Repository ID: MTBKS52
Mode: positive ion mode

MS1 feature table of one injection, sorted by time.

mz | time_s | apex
508.503 | 861 | 1.2e1
467.439 | 862 | 7.1e0
443.338 | 862 | 1.2e1
504.458 | 862 | 1.1e1
140.996 | 863 | 4.8e1
494.470 | 863 | 1.2e1
648.651 | 863 | 1.1e1
293.887 | 863 | 9.1e0
112.519 | 863 | 3.7e1
113.961 | 863 | 1.4e1
158.966 | 864 | 1.7e1
138.982 | 864 | 1.3e1
536.518 | 864 | 1.1e1
337.279 | 864 | 8.1e0
101.072 | 865 | 3.3e1
526.441 | 865 | 1.1e1
183.959 | 865 | 8.1e0
145.959 | 865 | 2.6e1
142.992 | 865 | 1.8e1
114.016 | 865 | 1.4e1
244.894 | 865 | 1.4e1
512.531 | 865 | 8.1e0
424.373 | 866 | 1.2e1
125.970 | 866 | 1.2e1
313.903 | 866 | 1.2e1
650.667 | 867 | 1.4e1
662.659 | 867 | 1.2e1
182.188 | 867 | 1.1e1
186.984 | 867 | 2.9e1
144.980 | 867 | 1.9e1
442.467 | 867 | 1.4e1
182.195 | 867 | 1.4e1
564.550 | 867 | 1.1e1
548.523 | 867 | 9.2e0
468.377 | 867 | 7.1e0
495.476 | 867 | 7.1e0
648.618 | 867 | 7.1e0
685.150 | 868 | 9.1e0
692.689 | 868 | 7.1e0
145.955 | 869 | 3.0e1
